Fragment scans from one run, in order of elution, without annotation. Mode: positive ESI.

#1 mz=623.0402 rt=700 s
539.9955 / 100, 477.9833 / 61, 539.9055 / 45, 393.9677 / 41, 267.9330 / 39, 558.0190 / 38, 557.9880 / 35, 414.9485 / 32, 455.9696 / 29, 558.9741 / 28, 350.9951 / 28, 457.9948 / 27, 106.9625 / 26, 231.1136 / 23, 394.0090 / 22, 413.9543 / 20, 344.0396 / 20, 331.9299 / 20, 329.9698 / 19, 216.8966 / 18, 393.9119 / 18, 475.9756 / 18

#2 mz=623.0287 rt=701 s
540.0150 / 100, 455.9911 / 39, 476.0080 / 26, 125.9905 / 21, 415.9668 / 21, 413.9796 / 19, 541.0121 / 19, 478.0176 / 18, 274.9273 / 17, 557.9870 / 16, 331.9565 / 15, 478.9941 / 14, 411.9715 / 14, 476.9998 / 14, 206.9685 / 13, 153.9898 / 13, 473.1661 / 13, 115.9609 / 12, 208.9647 / 11, 477.9646 / 11, 207.9792 / 11, 190.9908 / 10

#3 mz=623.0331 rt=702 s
623.0311 / 100, 540.0053 / 93, 455.9834 / 62, 477.9887 / 58, 558.0131 / 45, 415.9673 / 31, 457.9943 / 29, 475.9962 / 28, 393.9647 / 26, 413.9782 / 26, 289.9376 / 23, 351.9541 / 19, 437.0451 / 17, 520.0449 / 16, 185.9762 / 14, 353.9423 / 14, 620.3594 / 14, 414.9142 / 13, 147.0033 / 13, 508.8425 / 13, 411.9672 / 13, 135.0025 / 12

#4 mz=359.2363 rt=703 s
359.2395 / 100, 159.8195 / 15, 168.0042 / 12, 241.0434 / 12, 357.2578 / 10, 222.9694 / 4

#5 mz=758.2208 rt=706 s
281.0509 / 100, 239.0891 / 81, 341.0196 / 79, 415.0430 / 79, 299.0564 / 70, 355.0717 / 66, 221.0797 / 56, 300.0620 / 54, 429.0846 / 43, 167.0496 / 39, 430.0831 / 38, 225.0372 / 37, 359.0302 / 37, 295.0986 / 37, 283.0485 / 23, 301.0538 / 23, 282.0556 / 23, 360.0154 / 23, 148.0645 / 22, 326.9741 / 20, 356.0625 / 20, 287.0135 / 19

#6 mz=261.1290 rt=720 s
261.1274 / 100, 186.0525 / 18, 190.1011 / 18, 244.1526 / 17, 135.0445 / 15

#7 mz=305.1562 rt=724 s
305.1562 / 100, 117.9593 / 9, 149.0735 / 8, 303.1750 / 8, 275.2084 / 7, 285.2954 / 5, 245.2468 / 5, 194.0167 / 4

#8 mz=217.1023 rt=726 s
217.1049 / 100, 177.1123 / 11, 187.1265 / 10, 146.0969 / 9, 201.1058 / 9, 133.9344 / 8, 160.1000 / 8, 215.1696 / 7, 188.1007 / 7, 159.0933 / 7, 153.0629 / 3

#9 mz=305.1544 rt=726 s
305.1515 / 100, 261.9269 / 6, 248.1856 / 5, 218.8516 / 5, 183.1011 / 5, 170.0238 / 2

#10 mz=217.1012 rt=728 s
174.1097 / 100, 144.0637 / 65, 188.1380 / 64, 160.1307 / 63, 175.1075 / 58, 184.0838 / 45, 189.1158 / 33, 183.1208 / 30

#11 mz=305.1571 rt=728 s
135.0863 / 100, 111.0313 / 83, 179.0055 / 83, 191.1258 / 80, 235.9446 / 71, 217.1017 / 63, 303.1257 / 63, 279.1585 / 62, 252.1346 / 59, 202.1422 / 53, 287.1236 / 39, 177.9794 / 37, 303.1833 / 27

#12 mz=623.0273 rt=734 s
539.9699 / 100, 540.0117 / 90, 477.9627 / 32, 475.9682 / 30, 393.9333 / 27, 557.9876 / 25, 455.9471 / 24, 478.0081 / 22, 288.9137 / 18, 413.9299 / 17, 226.9347 / 16, 413.9588 / 16, 331.9309 / 13, 289.9261 / 12, 393.9751 / 12, 478.9741 / 12, 541.0168 / 12, 226.9631 / 12, 415.9754 / 12, 290.9129 / 11, 621.4259 / 11, 274.8923 / 11

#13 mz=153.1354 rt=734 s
153.1384 / 100, 96.0757 / 35, 111.0806 / 22, 137.0787 / 15, 109.0745 / 14, 123.0832 / 11, 108.0489 / 10, 125.0913 / 10, 121.0460 / 8, 136.0600 / 8, 110.0667 / 8, 135.0886 / 7, 122.0767 / 7, 97.0647 / 5

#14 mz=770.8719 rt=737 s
226.9494 / 100, 158.9667 / 32, 378.8332 / 21, 102.0477 / 19, 460.7908 / 18, 216.9183 / 16, 722.7188 / 15, 394.2070 / 15, 508.7697 / 15, 162.9912 / 14, 190.9215 / 13, 228.9448 / 13, 234.9754 / 13, 294.9355 / 12, 136.0867 / 11, 269.9011 / 11, 476.7848 / 11, 665.9976 / 11, 426.8833 / 11, 463.9016 / 11, 362.9341 / 10, 498.9041 / 10

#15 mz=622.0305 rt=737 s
540.0113 / 100, 477.9958 / 44, 558.0211 / 41, 413.9821 / 28, 393.9751 / 23, 455.9901 / 21, 331.9595 / 18, 541.0327 / 14, 415.9797 / 14, 351.9610 / 14, 475.9785 / 13, 289.9448 / 12, 478.9831 / 10, 269.9359 / 9, 333.9604 / 8, 395.9750 / 8, 332.9439 / 7, 496.0046 / 7, 329.9677 / 7, 125.9868 / 6, 290.9288 / 6, 267.9460 / 6

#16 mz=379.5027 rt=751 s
115.9557 / 100, 133.9669 / 20, 278.8676 / 20, 312.9377 / 19, 298.9648 / 18, 231.9074 / 18, 375.9615 / 16, 351.9454 / 16, 246.8574 / 15, 307.8892 / 15, 281.0364 / 15, 274.9726 / 14, 244.9835 / 14, 186.9016 / 14, 222.8985 / 14, 320.9191 / 14, 300.9859 / 13, 267.9400 / 13, 353.9287 / 13, 194.9301 / 12, 318.8482 / 12, 344.7998 / 12

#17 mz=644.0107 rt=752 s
644.0098 / 100, 214.9153 / 16, 477.9890 / 13, 602.0521 / 10, 320.7842 / 9, 639.0760 / 9, 156.8936 / 8, 264.8675 / 8, 254.8439 / 8, 504.7050 / 8, 200.8686 / 8, 436.2252 / 7, 227.1759 / 7, 318.7829 / 7, 248.8933 / 7, 248.8656 / 7, 454.7390 / 7, 215.9240 / 7, 331.9462 / 7, 260.0181 / 5, 316.7970 / 5, 492.1781 / 5

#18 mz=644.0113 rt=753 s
230.8867 / 100, 282.8860 / 58, 274.8023 / 49, 248.8991 / 47, 266.9262 / 40, 290.7963 / 38, 208.8680 / 38, 425.0374 / 38, 602.0162 / 34, 527.5963 / 33, 218.9055 / 33, 456.8791 / 32, 141.9587 / 32, 344.8600 / 32, 377.8141 / 32, 534.6260 / 32, 403.8647 / 31, 508.8026 / 31, 419.6875 / 31, 366.7928 / 30, 364.7810 / 29, 246.8583 / 29

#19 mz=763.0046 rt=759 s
721.9742 / 100, 678.0029 / 84, 602.0540 / 45, 695.9973 / 45, 739.9765 / 29, 740.0087 / 26, 722.9763 / 24, 482.0084 / 23, 601.9243 / 22, 539.9894 / 18, 695.9538 / 18, 678.9788 / 17, 723.9512 / 17, 601.9960 / 17, 393.9841 / 16, 701.9772 / 16, 500.0292 / 14, 675.9264 / 14, 703.6208 / 13, 675.9699 / 13, 277.8949 / 13, 722.4728 / 12

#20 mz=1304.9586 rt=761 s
701.9827 / 100, 703.9955 / 36, 711.9657 / 30, 703.8951 / 28, 703.0028 / 23, 683.9601 / 21, 713.9876 / 19, 701.8603 / 15, 711.9154 / 13, 622.0457 / 12, 685.9703 / 12, 713.9445 / 11, 714.9755 / 11, 713.8937 / 11, 685.8795 / 8, 376.8275 / 8, 679.9114 / 8, 250.9473 / 8, 703.8322 / 8, 851.8853 / 8, 704.9970 / 7, 231.8985 / 7

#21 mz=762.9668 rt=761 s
721.9153 / 100, 677.9208 / 88, 677.9761 / 67, 678.0157 / 66, 678.9399 / 54, 739.8995 / 44, 723.9182 / 42, 695.8672 / 30, 722.9067 / 30, 678.0649 / 30, 696.0182 / 29, 602.0108 / 26, 540.0498 / 23, 206.9821 / 23, 679.9110 / 22, 675.9526 / 21, 230.8645 / 20, 478.0495 / 20, 740.0444 / 19, 540.0067 / 19, 248.9879 / 19, 694.0439 / 18

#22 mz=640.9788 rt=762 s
602.0277 / 100, 601.9293 / 63, 619.9153 / 56, 422.8183 / 55, 527.1534 / 55, 250.9287 / 52, 622.0345 / 43, 472.2482 / 41, 188.0236 / 39, 501.3632 / 37, 603.0911 / 37, 316.8680 / 35, 603.0071 / 35, 170.9263 / 33, 274.8455 / 32, 604.0198 / 32, 394.8193 / 31, 230.8805 / 27, 619.9570 / 27, 534.9446 / 26, 636.7151 / 26, 520.6321 / 25

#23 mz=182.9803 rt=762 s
97.9681 / 100, 113.9612 / 22, 116.9647 / 13, 136.9465 / 13, 116.9811 / 12, 126.9661 / 10, 128.9348 / 10, 118.9398 / 9, 131.9789 / 9, 100.9368 / 9, 101.9561 / 6, 146.9797 / 5, 159.9796 / 4, 98.9734 / 4, 130.9629 / 4, 115.9739 / 4, 95.9775 / 4, 97.9407 / 4, 137.9512 / 4, 98.9567 / 4, 156.9377 / 3, 141.9395 / 3

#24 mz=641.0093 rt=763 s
602.0523 / 100, 602.0216 / 99, 546.1083 / 88, 620.0314 / 83, 125.9846 / 82, 601.9892 / 78, 187.9739 / 77, 292.8511 / 68, 264.8675 / 63, 603.0065 / 63, 240.8473 / 62, 415.9434 / 61, 321.8705 / 58, 585.4037 / 56, 338.9212 / 52, 540.0013 / 52, 548.6721 / 52, 481.6593 / 50, 599.9816 / 50, 605.1434 / 49, 509.2175 / 48, 342.8325 / 47

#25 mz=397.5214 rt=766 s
115.9575 / 100, 328.9782 / 38, 133.9690 / 34, 317.9836 / 25, 373.9645 / 21, 116.9667 / 12, 113.9635 / 11, 277.9514 / 10, 171.0758 / 10, 298.9884 / 10, 346.9995 / 10, 252.9719 / 10, 331.9588 / 9, 297.9810 / 9, 291.9580 / 9, 169.0210 / 8, 338.9911 / 8, 296.9256 / 8, 316.9903 / 8, 337.9883 / 8, 205.0172 / 8, 294.9911 / 8

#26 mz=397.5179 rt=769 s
115.9611 / 100, 113.9621 / 64, 308.9868 / 39, 133.9690 / 37, 277.9838 / 35, 356.9862 / 34, 348.0145 / 29, 328.9757 / 28, 376.9361 / 27, 337.9760 / 25, 306.9679 / 23, 298.9794 / 20, 326.9942 / 19, 277.9560 / 18, 375.9464 / 18, 318.7907 / 17, 338.9869 / 17, 304.9598 / 16, 369.9570 / 16, 373.9764 / 16, 233.9923 / 16, 358.9911 / 15

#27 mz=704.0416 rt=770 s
644.0208 / 100, 645.0271 / 18, 368.7074 / 15, 393.9573 / 12, 668.5221 / 11, 602.0297 / 10, 361.0048 / 9, 667.2886 / 9, 214.9196 / 8, 630.5714 / 8, 394.0149 / 7, 540.0007 / 7, 686.0078 / 7, 218.9111 / 7, 694.9641 / 6, 569.7232 / 6, 623.0356 / 6, 541.9576 / 6, 583.0248 / 5, 529.6422 / 5, 524.8499 / 4

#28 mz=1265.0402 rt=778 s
644.0059 / 100, 643.9310 / 66, 644.9685 / 28, 643.8492 / 24, 622.0190 / 21, 644.8565 / 17, 697.0421 / 15, 567.1378 / 15, 621.9595 / 13, 837.7979 / 11, 666.0655 / 10, 347.8804 / 10, 575.6747 / 9, 623.0508 / 9, 931.4720 / 9, 643.5459 / 8, 228.8504 / 8, 529.1237 / 8, 305.8776 / 7, 1147.7163 / 7, 607.8604 / 7, 645.0566 / 7

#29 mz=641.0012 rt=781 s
602.0120 / 100, 603.0722 / 34, 457.9901 / 16, 622.9694 / 15, 520.7924 / 15, 604.0278 / 15, 539.9451 / 15, 376.9718 / 14, 347.8254 / 14, 602.1534 / 14, 602.9922 / 12, 505.7342 / 12, 453.2159 / 11, 622.0596 / 11, 235.9472 / 10, 478.0224 / 9, 598.7706 / 9, 582.0306 / 9, 302.7975 / 8, 622.0402 / 8, 490.7059 / 8, 581.3106 / 8

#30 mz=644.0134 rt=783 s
644.0223 / 100, 639.9837 / 17, 603.0023 / 14, 602.0169 / 13, 620.0157 / 12, 540.0331 / 10, 456.7137 / 9, 602.1260 / 8, 234.8797 / 8, 361.0914 / 8, 582.0052 / 7, 601.9617 / 7, 351.9095 / 7, 459.5152 / 7, 355.7258 / 7, 641.9960 / 7, 289.8547 / 6, 391.8101 / 6, 546.8273 / 6, 600.6217 / 6, 240.8891 / 6, 603.0771 / 6

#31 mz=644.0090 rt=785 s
602.0174 / 100, 603.6563 / 33, 641.0184 / 33, 308.9771 / 31, 519.9832 / 27, 639.9570 / 27, 522.0118 / 26, 517.9894 / 26, 417.6945 / 25, 582.0334 / 25, 508.6903 / 24, 602.9734 / 24, 542.0175 / 23, 428.7634 / 22, 540.0176 / 22, 236.9733 / 21, 309.9529 / 20, 605.0260 / 19, 139.9921 / 19, 601.9466 / 19, 542.7565 / 17, 579.9487 / 17

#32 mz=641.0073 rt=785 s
602.0295 / 100, 601.9303 / 55, 603.0156 / 50, 125.9846 / 38, 355.9633 / 33, 561.9937 / 29, 603.0654 / 28, 622.0230 / 26, 522.8806 / 23, 582.0101 / 23, 326.8674 / 21, 542.6226 / 21, 558.0129 / 21, 583.0080 / 19, 602.8975 / 17, 537.7028 / 15, 473.9112 / 15, 621.9860 / 15, 502.2492 / 11

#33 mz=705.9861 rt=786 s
644.0074 / 100, 602.0132 / 31, 705.9816 / 23, 645.0016 / 22, 565.1412 / 15, 657.9974 / 11, 659.9644 / 10, 686.0021 / 9, 432.8756 / 9, 685.9562 / 9, 463.6835 / 7, 459.9563 / 6, 602.1163 / 6, 603.0055 / 6, 575.9341 / 5, 582.0162 / 5, 647.0198 / 4

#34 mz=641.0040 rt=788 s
602.0410 / 100, 603.0316 / 21, 290.9960 / 19, 498.8951 / 18, 641.0071 / 17, 579.9531 / 17, 622.0238 / 16, 412.9868 / 15, 555.9778 / 14, 638.0096 / 14, 545.7500 / 13, 544.7957 / 13, 475.9737 / 12, 449.7207 / 12, 552.7475 / 12, 560.0079 / 11, 523.9083 / 9, 208.9709 / 9, 445.8905 / 8, 456.7352 / 8, 529.7425 / 6, 339.9519 / 6

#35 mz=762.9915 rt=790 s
721.9579 / 100, 677.9801 / 77, 695.9988 / 45, 739.9682 / 33, 677.8976 / 24, 603.0404 / 23, 722.9636 / 17, 602.0457 / 16, 678.9968 / 16, 602.0262 / 15, 140.0715 / 15, 622.0333 / 15, 678.9592 / 14, 416.9581 / 14, 477.9692 / 12, 592.8676 / 12, 705.9926 / 12, 520.0075 / 10, 674.9086 / 10, 491.0653 / 10, 450.8846 / 10, 455.9700 / 10

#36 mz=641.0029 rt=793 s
602.0665 / 100, 602.0099 / 57, 641.0120 / 53, 601.9838 / 36, 631.0380 / 34, 623.0635 / 30, 603.0773 / 25, 331.0224 / 24, 599.9853 / 24, 540.0428 / 24, 602.9714 / 23, 455.9925 / 23, 478.0201 / 22, 539.5376 / 22, 477.9403 / 22, 518.0042 / 21, 619.9162 / 20, 616.9350 / 20, 603.0161 / 19, 556.9006 / 15, 583.0192 / 12, 622.0728 / 11

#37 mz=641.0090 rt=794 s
602.0329 / 100, 582.0074 / 17, 307.9938 / 17, 308.9851 / 17, 171.9965 / 15, 520.0036 / 15, 449.8539 / 15, 637.9681 / 14, 603.0297 / 13, 535.7092 / 13, 601.9291 / 13, 268.9305 / 10, 540.0106 / 10, 512.9501 / 8, 537.9071 / 8, 624.0017 / 8, 501.8107 / 8, 486.8215 / 8, 582.5596 / 8, 601.8659 / 7, 601.8091 / 6, 587.2810 / 6

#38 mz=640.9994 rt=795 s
602.0055 / 100, 539.9828 / 37, 623.0840 / 34, 602.0716 / 33, 309.9810 / 25, 601.9525 / 25, 534.7850 / 24, 459.8059 / 23, 456.0424 / 22, 532.7806 / 19, 579.9680 / 19, 241.8262 / 18, 498.8057 / 16, 582.0276 / 16, 228.0000 / 15, 413.9816 / 14, 435.9921 / 13, 603.1104 / 13, 540.7789 / 12, 603.0015 / 11, 603.0504 / 10, 622.0884 / 9

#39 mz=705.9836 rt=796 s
644.0158 / 100, 685.9789 / 45, 601.9690 / 22, 555.8635 / 16, 622.0221 / 15, 602.0332 / 14, 617.9370 / 14, 643.9236 / 13, 644.9816 / 12, 685.8271 / 12, 428.8574 / 12, 486.8491 / 11, 576.0043 / 11, 323.1787 / 11, 623.0253 / 10, 647.0129 / 9, 615.9031 / 8, 674.6143 / 8, 375.1905 / 7, 612.7596 / 7, 417.7981 / 7, 392.8450 / 6

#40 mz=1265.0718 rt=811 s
644.0273 / 100, 643.9739 / 18, 645.0386 / 18, 622.0402 / 15, 1093.7825 / 9, 584.8163 / 8, 529.8997 / 8, 588.8510 / 8, 577.8503 / 7, 643.9119 / 7, 1086.8749 / 7, 1179.5238 / 6, 615.6139 / 6, 645.3412 / 6, 548.9642 / 6, 922.5601 / 6, 1196.9224 / 6, 1096.7480 / 6, 646.0383 / 6, 546.6548 / 5, 609.0212 / 5, 190.7791 / 5

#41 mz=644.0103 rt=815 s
602.0251 / 100, 644.0085 / 83, 582.0344 / 26, 562.0319 / 23, 603.0149 / 18, 455.9848 / 18, 522.7403 / 15, 298.9847 / 14, 299.3105 / 14, 248.9763 / 14, 517.9857 / 12, 453.9880 / 11, 641.5045 / 10, 475.9840 / 10, 268.9042 / 10, 288.9136 / 10, 288.9828 / 9, 413.9734 / 9, 590.4278 / 9, 538.0110 / 9, 622.0086 / 9, 595.9639 / 9

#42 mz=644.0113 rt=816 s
644.0187 / 100, 602.0259 / 23, 603.0270 / 11, 631.5648 / 8, 337.7423 / 7, 289.9995 / 7, 334.9496 / 7, 186.9597 / 7, 396.9514 / 6, 455.9851 / 6, 541.9912 / 6, 639.9754 / 6, 351.9443 / 5, 391.9621 / 5, 642.0065 / 5, 618.9980 / 5, 337.1588 / 5, 471.9371 / 5, 518.0315 / 4, 485.7296 / 3, 606.4392 / 3, 435.9814 / 3

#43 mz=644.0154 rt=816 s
644.0151 / 100, 602.0518 / 65, 602.0131 / 39, 639.9630 / 23, 582.0684 / 19, 299.9878 / 18, 319.0138 / 17, 282.9079 / 15, 455.9702 / 14, 475.9786 / 13, 371.9761 / 13, 230.0222 / 13, 414.9666 / 12, 603.0613 / 12, 478.0095 / 11, 603.9926 / 11, 501.9797 / 11, 234.9485 / 11, 456.0180 / 11, 542.0127 / 11, 603.0126 / 10, 562.0098 / 10

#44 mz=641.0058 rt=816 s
602.0348 / 100, 540.0226 / 51, 603.0251 / 49, 641.0056 / 45, 561.9604 / 19, 415.9630 / 19, 356.7922 / 19, 404.7410 / 17, 577.0323 / 17, 394.8011 / 17, 540.9983 / 17, 554.6260 / 17, 582.9994 / 15, 582.0202 / 14, 300.9741 / 14, 622.0181 / 13, 595.2491 / 12, 316.9677 / 11, 468.7296 / 10, 548.6783 / 10, 328.7069 / 9, 602.1339 / 9

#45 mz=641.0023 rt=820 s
602.0360 / 100, 603.0429 / 22, 478.0154 / 14, 227.9064 / 14, 311.0028 / 12, 281.0058 / 12, 562.0508 / 11, 518.0671 / 9, 540.9858 / 9, 453.9314 / 9, 582.0667 / 9, 519.9886 / 9, 540.0281 / 8, 581.9611 / 8, 603.9900 / 8, 602.1366 / 8, 514.0093 / 7, 456.0469 / 6, 350.8691 / 6, 601.2659 / 6, 603.1556 / 5, 545.1040 / 5

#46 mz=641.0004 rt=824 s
602.0105 / 100, 602.0598 / 42, 571.3054 / 23, 435.9433 / 22, 602.9783 / 21, 582.9619 / 20, 289.9526 / 19, 603.0339 / 18, 472.7705 / 16, 580.9677 / 16, 581.9766 / 16, 467.1334 / 16, 601.9314 / 14, 606.4533 / 10, 603.9933 / 9, 602.8455 / 9, 604.6029 / 8

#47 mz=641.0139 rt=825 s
602.0120 / 100, 540.0023 / 23, 455.9919 / 22, 259.9582 / 20, 577.0088 / 19, 248.9762 / 19, 582.0162 / 18, 622.0558 / 17, 428.6835 / 16, 619.9533 / 16, 565.9744 / 14, 602.9246 / 14, 622.0164 / 13, 557.6603 / 13, 583.0089 / 12, 451.0140 / 11, 394.8775 / 10, 471.0580 / 9, 581.9569 / 9, 608.1108 / 8, 601.9524 / 7

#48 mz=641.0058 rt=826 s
602.0133 / 100, 603.0452 / 19, 308.9931 / 18, 538.7017 / 13, 504.8527 / 11, 507.0764 / 11, 455.9953 / 11, 622.0696 / 10, 437.2327 / 9, 303.0261 / 9, 541.0001 / 9, 558.0051 / 9, 450.9036 / 8, 451.0957 / 8, 582.0239 / 8, 518.0191 / 7, 602.2205 / 7, 599.9443 / 6, 603.9982 / 4

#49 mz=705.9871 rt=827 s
643.9959 / 100, 602.0087 / 41, 645.0035 / 25, 331.8834 / 19, 622.0062 / 15, 639.9670 / 15, 555.6450 / 14, 640.9158 / 14, 619.9650 / 14, 603.0343 / 13, 689.9608 / 12, 333.1651 / 11, 605.0460 / 11, 659.9651 / 11, 567.7856 / 11, 646.0065 / 11, 416.9327 / 9, 391.9527 / 9, 392.9859 / 9, 517.9968 / 9, 561.9992 / 9, 647.0129 / 8

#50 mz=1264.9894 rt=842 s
643.9720 / 100, 644.0581 / 19, 645.0247 / 17, 644.9811 / 11, 645.0798 / 11, 870.4661 / 9, 645.9744 / 8, 557.9108 / 7, 511.3749 / 6, 591.6719 / 5, 560.6456 / 5, 1097.5258 / 5, 729.8687 / 5, 857.7008 / 5, 1051.4990 / 4, 889.3403 / 4, 656.1471 / 4, 644.9015 / 4

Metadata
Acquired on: maXis
Method: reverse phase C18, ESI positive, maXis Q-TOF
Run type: blank
Project: IIN - Fungus-growing T. septentrionalis Gardens Extracts LC-MS/MS
